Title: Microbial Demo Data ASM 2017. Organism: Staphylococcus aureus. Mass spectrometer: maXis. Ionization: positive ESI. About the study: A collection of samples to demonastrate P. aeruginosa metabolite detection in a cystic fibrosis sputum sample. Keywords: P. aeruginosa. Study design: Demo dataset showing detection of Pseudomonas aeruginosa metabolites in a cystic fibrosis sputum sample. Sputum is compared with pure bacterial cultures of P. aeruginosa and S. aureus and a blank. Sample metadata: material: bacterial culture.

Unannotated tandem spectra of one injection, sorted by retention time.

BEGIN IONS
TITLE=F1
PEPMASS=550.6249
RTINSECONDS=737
134.0930 8
135.0087 8
144.9573 6
162.0182 7
162.0486 5
171.0553 5
176.0704 6
186.8966 6
213.0083 6
215.0907 6
230.0327 7
252.9673 6
271.2745 6
296.9004 7
306.1792 8
313.3199 6
323.1285 7
333.7889 7
336.9379 7
345.2130 7
346.7734 6
350.3550 6
361.2742 6
371.1498 6
385.1822 5
410.9474 6
424.9190 6
452.4036 9
468.2050 6
474.1210 6
483.1716 6
488.2449 6
530.3579 7
548.5893 6
548.8797 6
550.6274 100
END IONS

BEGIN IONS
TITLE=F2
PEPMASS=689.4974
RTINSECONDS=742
106.0224 12
115.0963 13
175.0983 11
181.1205 16
191.1079 11
234.8941 11
236.7839 11
244.2010 12
270.1329 11
272.1591 12
283.2632 16
302.8246 12
305.1641 13
330.9980 12
335.8621 14
338.9989 11
415.2462 11
465.2715 14
466.2583 15
472.7452 13
487.0857 11
501.4001 11
512.8649 13
517.3450 13
547.1575 11
578.3689 17
618.4044 13
677.4255 11
686.0469 21
686.3698 14
686.4388 42
686.5208 11
686.6093 15
687.4553 26
687.5398 19
689.4971 100
END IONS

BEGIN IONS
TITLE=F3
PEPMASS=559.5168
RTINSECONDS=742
97.0996 17
125.0223 20
160.0429 19
177.1667 18
185.1369 15
216.9274 20
217.1011 16
252.9925 18
262.9411 16
277.1338 20
301.2112 18
336.9815 19
347.1361 17
357.1473 21
358.1317 19
359.1913 20
373.2206 16
379.2113 19
380.1926 16
417.1646 17
457.2700 29
477.1947 18
490.3334 14
501.4244 22
512.4012 17
515.3198 22
515.3879 17
516.3212 23
517.3315 22
543.5087 16
556.7645 16
557.4371 17
557.4879 26
559.5174 100
END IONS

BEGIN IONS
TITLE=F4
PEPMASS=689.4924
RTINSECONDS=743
85.1011 14
115.0853 14
117.0900 13
123.0427 18
148.0317 15
176.0698 14
200.9201 17
216.9203 18
218.1210 13
282.0758 15
284.2603 14
345.0677 13
351.9258 18
357.1454 14
383.3181 13
388.0851 14
411.1274 13
496.1288 13
506.3562 15
524.9950 13
561.3127 13
577.3661 36
578.3803 23
580.3818 13
593.4717 15
627.5171 13
686.4337 43
686.5135 15
686.5949 16
686.8209 16
686.9459 17
687.1543 19
687.4319 14
687.4827 13
687.6012 13
689.4935 100
END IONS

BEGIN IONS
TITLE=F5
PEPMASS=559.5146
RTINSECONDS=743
107.9755 17
120.0054 21
133.0877 18
162.0531 29
173.2011 16
184.0694 19
188.1073 23
213.1903 21
229.1854 21
243.9363 17
254.9814 17
257.1158 19
260.9519 17
268.2567 20
272.9690 19
273.0215 22
288.9381 16
289.7564 18
294.9316 17
311.2981 21
323.1703 20
325.0635 17
357.1414 17
360.2007 23
362.9298 19
425.2167 19
429.2765 21
445.3180 18
448.3436 18
485.2170 26
489.0078 18
556.5424 22
557.4365 39
557.4866 32
557.5981 19
559.5152 100
END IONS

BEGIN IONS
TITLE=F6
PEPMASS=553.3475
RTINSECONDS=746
117.0524 9
133.0866 9
135.0038 11
138.9051 10
141.1634 10
186.1243 10
203.1259 10
216.9180 13
216.9414 13
218.9194 10
252.8803 10
264.2854 9
273.1686 10
278.0430 10
295.2738 11
313.3217 9
314.1914 10
316.2845 9
326.3006 9
363.1036 9
385.8713 9
403.7439 10
408.4550 9
417.2565 11
418.9963 10
465.0815 9
473.5784 10
483.1088 12
487.4354 9
510.9879 9
530.3335 10
550.6304 100
551.3557 68
551.4774 13
551.6364 52
553.3500 32
END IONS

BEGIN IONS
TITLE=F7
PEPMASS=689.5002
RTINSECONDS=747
158.9838 10
181.0782 25
195.0729 10
197.0878 10
209.1070 10
223.1835 13
247.1492 11
316.8705 13
325.2302 10
332.2152 13
341.1628 11
345.0180 11
367.0488 13
402.9679 14
403.1794 12
429.2954 13
442.3010 10
467.3290 10
525.3670 15
532.2561 13
577.3731 14
579.3736 21
580.3995 12
599.9385 11
603.4201 12
623.5183 10
632.5604 10
647.4330 10
653.5509 10
655.9518 11
685.0338 10
685.4621 12
686.4374 29
687.4390 16
687.5577 12
689.4954 100
END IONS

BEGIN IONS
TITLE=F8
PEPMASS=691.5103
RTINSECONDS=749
144.0782 8
177.0746 7
195.0030 8
216.9201 7
217.1368 8
268.1410 6
270.9838 6
286.9596 6
293.1315 9
311.3040 9
352.9080 8
365.3103 7
385.1908 6
409.3299 6
411.4805 9
421.9297 8
429.2830 6
447.3911 6
448.2787 6
459.2993 7
467.2774 8
475.3304 8
577.3760 8
579.3787 8
580.3829 7
591.3607 11
635.1279 7
647.4366 12
648.4207 8
655.3512 7
658.6684 6
668.1048 8
687.5595 7
689.4976 47
689.9020 8
691.5090 100
END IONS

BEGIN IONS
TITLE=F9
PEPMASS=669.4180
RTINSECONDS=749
87.0464 100
94.0372 67
115.0816 81
158.9610 49
175.0120 46
176.0708 45
184.8940 44
203.1223 40
211.0664 45
216.9201 40
226.9509 61
239.0597 51
241.0741 51
243.9387 62
249.1629 46
255.9678 55
283.2639 47
291.2354 54
311.2830 71
312.0411 47
312.2945 42
329.2432 54
330.0339 75
368.0168 41
410.3239 42
429.2830 60
465.2213 45
466.7919 54
519.2563 41
531.3805 41
626.5699 55
646.4099 53
652.4384 43
666.6397 58
667.3549 61
667.5403 46
END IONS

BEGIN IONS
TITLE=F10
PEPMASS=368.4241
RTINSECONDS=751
82.9478 3
109.1049 4
123.0853 4
141.0874 3
153.1111 3
156.1691 3
165.0795 3
175.0331 3
176.0630 3
177.9328 2
179.0908 2
183.1843 4
184.1676 5
184.8887 3
188.0784 4
189.1213 4
226.9472 4
259.2350 3
283.2573 7
297.2883 4
300.3088 5
322.0938 2
324.3271 26
330.1171 3
342.7105 3
343.2259 3
350.3186 2
351.0371 2
353.1185 4
353.3464 2
365.1964 2
368.4242 100
END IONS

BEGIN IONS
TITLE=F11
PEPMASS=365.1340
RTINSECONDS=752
51.9487 47
90.9756 71
158.9688 100
166.1540 43
168.8916 25
183.1835 50
184.1676 37
184.8936 46
274.2333 52
276.8071 38
288.2543 47
298.2660 31
323.1257 26
324.3275 30
335.0257 40
END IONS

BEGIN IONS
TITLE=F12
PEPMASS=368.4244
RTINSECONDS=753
110.9690 6
162.7961 5
162.9966 4
165.0793 4
170.1856 5
178.1898 3
182.9581 4
183.1867 4
193.1362 3
201.2367 3
203.1448 4
205.8169 4
241.7503 4
241.8059 3
245.0564 6
264.0903 3
276.2381 3
282.9893 4
294.1736 3
298.7395 3
324.3254 21
325.3207 5
326.3300 3
326.8488 3
331.1577 3
347.3219 2
363.0072 6
365.3745 4
366.3175 4
366.4003 4
368.4244 100
END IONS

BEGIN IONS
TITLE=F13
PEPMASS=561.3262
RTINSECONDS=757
65.9390 11
66.0132 14
89.0619 14
158.9663 12
162.0641 13
191.0260 14
208.1308 11
233.0066 13
243.9470 10
251.1784 16
282.2845 10
284.8082 11
287.1213 12
291.0150 12
306.8864 11
308.2915 10
310.3123 16
343.1485 10
352.3120 10
355.2810 12
357.1430 22
418.9786 12
422.8613 12
457.2633 15
470.8640 12
473.0492 11
495.2774 10
504.2946 10
515.3229 20
516.3109 11
558.4525 14
558.5031 16
559.3234 17
559.3810 69
559.5236 57
561.3239 100
END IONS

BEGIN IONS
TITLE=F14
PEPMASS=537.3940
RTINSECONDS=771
52.9059 10
89.0149 7
97.1057 12
120.9880 7
138.9092 8
163.0043 11
169.0439 7
170.9724 8
175.0134 10
178.2245 9
181.9485 8
190.8748 7
230.9747 7
242.9512 8
256.2600 14
256.2709 9
274.9050 10
279.0306 8
282.2761 12
284.2818 9
284.3086 8
305.1856 7
309.3043 10
311.2922 8
315.9933 7
331.0457 8
356.0830 7
367.1781 7
368.9821 7
383.1800 7
383.3668 8
467.2002 9
473.3991 7
479.5218 7
515.2638 7
537.3928 100
END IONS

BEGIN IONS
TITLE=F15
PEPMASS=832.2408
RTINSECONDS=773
87.0458 10
149.0445 12
156.0922 10
168.0548 9
215.1440 10
221.0847 20
225.0431 14
226.9495 9
239.0923 20
239.7614 10
282.0535 16
286.9196 8
295.1010 14
297.1619 9
299.0613 17
300.0659 10
301.0582 14
302.0652 8
341.0169 10
355.0720 100
356.0723 36
358.0701 18
359.0294 12
360.0335 14
416.0439 12
418.9954 8
429.0925 22
430.0965 17
431.1043 12
503.1013 13
554.9483 9
579.1293 9
627.9301 10
828.5144 9
829.5848 9
832.2376 8
END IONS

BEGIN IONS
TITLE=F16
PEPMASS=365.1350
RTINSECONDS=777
114.1323 100
174.1318 93
194.0904 47
214.1123 44
250.0544 59
263.8834 76
276.2280 74
343.0557 78
349.3177 69
358.0471 50
363.1622 71
END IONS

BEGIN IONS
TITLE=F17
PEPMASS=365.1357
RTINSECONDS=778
197.1133 65
355.6528 100
363.3343 76
END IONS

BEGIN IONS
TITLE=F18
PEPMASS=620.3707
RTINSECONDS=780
122.0294 66
167.1040 52
216.9179 52
226.9509 48
244.1652 63
255.1519 44
258.0689 45
327.1414 52
337.1150 64
350.9228 66
447.1992 60
453.1337 45
464.2629 54
466.7635 45
467.2060 57
492.0811 45
536.3568 52
537.4039 48
538.3928 100
551.2980 55
553.1946 52
555.2351 54
564.5062 83
577.3500 54
579.3361 97
581.0578 75
584.4074 82
590.8793 74
615.8007 45
616.5826 48
617.2667 57
617.4061 59
617.4636 45
617.5690 61
618.4977 48
620.3788 95
END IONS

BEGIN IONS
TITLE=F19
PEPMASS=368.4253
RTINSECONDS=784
80.9575 4
102.0910 5
161.8922 4
163.0629 4
163.0807 4
171.0766 3
173.0166 3
176.0684 4
183.1871 4
184.1867 3
185.0970 2
241.1330 4
272.2061 5
283.8969 3
292.1150 5
306.8867 4
324.3279 30
325.1589 2
325.3259 3
353.4027 4
360.8410 3
366.2954 5
366.3754 3
368.4245 100
END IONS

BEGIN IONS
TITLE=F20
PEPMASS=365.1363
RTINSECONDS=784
90.9801 95
116.0563 88
163.0578 66
183.1871 69
198.7800 100
209.0181 46
229.0034 91
257.0984 95
274.7506 51
275.2418 54
307.3779 40
308.1731 85
314.9840 71
340.7630 46
END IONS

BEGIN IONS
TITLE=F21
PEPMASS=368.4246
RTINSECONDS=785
107.9678 5
159.9477 5
165.0998 4
166.1564 4
172.9509 5
175.0356 4
176.0602 3
183.1832 3
184.1837 3
184.7831 4
202.8956 3
237.1608 5
243.9437 4
246.0908 4
249.2537 3
267.7861 4
271.1538 3
276.1127 3
281.0965 5
283.2704 4
295.0882 6
310.3015 4
314.1760 3
324.1804 4
324.3249 31
325.3299 8
326.9891 4
348.1673 4
349.3255 6
352.3864 3
366.1388 3
366.2149 3
366.3138 3
366.4318 3
368.4249 100
END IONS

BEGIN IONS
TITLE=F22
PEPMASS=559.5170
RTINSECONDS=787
133.0033 17
158.9659 18
200.9676 15
216.9230 44
218.9198 29
223.8755 15
226.9553 40
228.9575 13
230.9139 17
238.9577 17
270.9799 15
294.9374 17
298.2789 17
305.0080 19
309.2513 13
327.3121 15
353.9025 13
354.9092 16
357.1485 12
369.1800 13
390.1098 14
390.9466 14
404.7928 14
422.9706 13
423.2242 15
456.9179 14
462.8478 15
493.2343 15
497.2025 13
517.6980 13
525.2792 14
525.8443 17
532.4016 15
557.3173 18
557.3603 22
559.5189 100
END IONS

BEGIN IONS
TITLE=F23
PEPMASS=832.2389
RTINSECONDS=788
149.0453 15
166.0971 34
173.0783 11
200.9858 10
221.0844 39
225.0417 24
227.0217 10
239.0948 27
240.0936 10
281.0539 20
282.0444 15
285.0086 12
285.0429 13
298.9113 10
299.0610 36
300.0628 17
301.0607 15
344.9747 15
355.0691 100
356.0692 50
357.0676 26
357.1301 11
359.0291 31
361.0305 10
369.1154 10
373.0789 17
374.0664 10
415.0388 26
416.0453 15
429.0883 15
430.0938 11
489.0468 13
503.1011 11
828.6302 12
829.6282 19
830.6428 12
END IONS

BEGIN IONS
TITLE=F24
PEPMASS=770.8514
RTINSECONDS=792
109.0773 9
140.0669 9
152.8506 8
156.0400 9
158.9624 15
162.0465 8
165.1766 9
176.0717 9
200.9608 11
206.0654 9
226.9514 100
226.9988 11
227.9653 12
242.9267 14
243.9502 8
294.9398 15
298.9772 10
318.8875 8
329.2473 8
358.1609 8
362.9269 65
363.9364 8
373.2449 9
430.9117 37
431.8367 8
435.1727 8
506.9233 8
549.8737 8
564.9723 8
573.1288 10
650.8403 8
685.4505 10
688.2379 11
705.2652 9
718.7118 8
733.6039 8
END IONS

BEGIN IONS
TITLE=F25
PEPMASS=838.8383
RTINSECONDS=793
61.0330 13
61.9386 13
90.9762 15
151.0397 18
152.2000 14
158.9646 24
174.1480 15
174.1978 12
175.1305 17
178.1238 29
179.1335 13
200.9497 13
208.0506 12
226.9524 100
242.9205 12
254.2375 17
283.0567 14
294.9370 32
297.1034 14
355.0778 12
357.0654 18
362.9284 74
363.9348 18
364.9595 12
430.9119 61
431.8987 12
432.9226 17
498.9012 32
500.7743 12
507.1426 16
524.1151 12
530.8540 13
533.1925 12
686.4606 12
767.1024 13
833.8094 13
END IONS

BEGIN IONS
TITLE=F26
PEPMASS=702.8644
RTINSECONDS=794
90.9768 12
133.0837 9
137.1319 7
151.1299 9
158.9605 12
165.1125 6
204.0809 7
210.0450 9
217.9048 7
226.9514 100
226.9908 8
227.9540 6
237.1056 8
242.9325 6
265.0022 6
287.9536 6
294.2896 6
294.9397 6
298.0232 5
352.8977 6
362.8482 6
362.9231 15
364.9263 6
374.9438 7
379.9142 7
418.9130 7
430.9104 15
430.9978 7
436.8906 6
510.2400 7
546.8541 6
562.2719 6
563.4879 6
564.5131 8
580.8061 8
699.4688 6
END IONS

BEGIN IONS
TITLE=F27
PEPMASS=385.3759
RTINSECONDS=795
95.0826 12
125.9843 11
184.8822 8
249.0647 10
283.1458 8
287.1438 7
298.1721 9
302.9523 7
318.6695 4
324.3242 100
324.3822 12
325.3244 15
326.1439 7
326.3234 8
327.2757 6
340.3212 7
370.3492 5
382.4424 6
383.1905 7
383.2761 15
383.3033 10
383.4366 16
END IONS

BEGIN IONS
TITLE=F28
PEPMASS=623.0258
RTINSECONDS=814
168.1071 67
177.0006 50
207.8842 49
214.9192 48
236.9344 43
266.9282 53
294.9382 49
324.2272 54
325.0331 55
328.8901 62
356.2220 42
365.9185 42
425.5185 42
466.3154 47
467.1443 64
470.9502 48
475.0575 53
475.9808 40
479.4699 100
490.9512 55
491.9207 62
500.8853 47
509.9037 49
515.3950 43
516.4968 64
521.8144 40
532.8617 41
533.9774 61
541.7783 40
548.7272 57
560.7321 46
570.7527 57
575.9732 59
590.4184 60
616.2822 56
621.2618 46
END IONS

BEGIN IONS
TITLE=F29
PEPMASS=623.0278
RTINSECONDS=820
195.0138 77
209.0291 64
266.9440 77
285.0731 58
321.1841 63
328.9833 60
329.0807 86
348.2745 56
401.9065 76
419.9183 100
419.9713 92
424.0100 79
429.0023 61
441.9367 67
449.3562 56
460.8445 73
462.8966 62
480.3793 60
490.1887 65
496.8351 69
502.2067 82
504.9368 75
505.7680 58
513.5544 81
526.7999 69
529.5391 63
535.3141 62
538.8800 73
540.0001 61
540.4964 64
540.9957 60
545.5922 86
566.3752 70
569.0515 62
593.0045 63
623.0247 67
END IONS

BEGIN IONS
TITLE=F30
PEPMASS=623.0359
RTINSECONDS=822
95.0482 40
134.0719 41
149.0042 63
191.9588 40
233.0827 63
301.0847 45
342.3429 39
371.9557 56
384.4698 43
387.9821 47
410.2318 45
413.2752 43
420.8937 56
428.0693 45
455.8917 56
455.9936 57
480.3588 44
482.8586 66
485.8252 64
486.8727 48
492.3315 59
493.1125 44
494.8754 45
495.5125 43
498.9479 53
500.8858 48
519.3204 41
535.7573 54
541.5429 56
551.8943 41
574.8389 55
576.8807 45
581.1768 46
585.3003 45
620.5640 41
623.0334 100
END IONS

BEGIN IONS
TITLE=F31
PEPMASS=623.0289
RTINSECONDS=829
105.9878 69
158.1575 54
209.0522 50
211.1441 52
222.9130 52
227.8972 55
274.9247 51
329.9519 55
334.9670 54
336.7522 52
350.9844 59
351.9684 53
361.7735 55
381.7996 51
387.9576 50
391.8791 48
395.9786 61
415.8142 63
442.3256 50
446.4702 51
450.1869 58
451.0098 56
456.4044 62
457.9175 55
475.9933 100
477.9786 84
479.3256 61
486.2795 72
487.8546 84
487.9029 54
492.8641 51
493.4734 59
501.5878 57
540.0258 55
558.0259 62
560.0113 56
END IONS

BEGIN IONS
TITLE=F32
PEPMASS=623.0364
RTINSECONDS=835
226.9079 32
239.0378 31
247.9903 29
370.3500 36
373.9741 32
384.9640 30
390.3732 41
393.9728 66
395.9389 36
406.8194 30
407.8385 45
413.9765 32
414.2508 28
415.9707 35
416.9255 39
417.4696 31
418.8639 34
424.7062 31
426.8844 36
426.9995 29
435.8770 36
440.7548 29
448.7791 29
454.3891 49
456.0076 41
457.1222 29
471.0573 40
477.9862 91
493.2701 29
498.3605 47
519.2963 38
540.0045 56
563.9650 53
591.3452 37
591.4129 40
623.0305 100
END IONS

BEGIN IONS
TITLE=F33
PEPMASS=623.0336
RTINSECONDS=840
230.9444 38
261.7050 29
276.9919 42
287.9265 33
293.9690 40
336.9565 41
338.6774 45
349.9610 30
353.1665 31
353.9477 46
355.8352 40
375.3672 38
380.8717 40
392.4578 29
393.3799 36
393.9715 62
396.9404 31
413.2683 31
415.9659 39
416.0006 36
419.3809 39
425.4154 35
434.9148 40
454.9445 37
463.3274 36
471.4674 38
475.9947 62
477.9894 44
489.3309 32
501.4008 37
530.9858 32
540.0035 100
549.8167 42
558.0074 68
588.3954 31
623.0317 54
END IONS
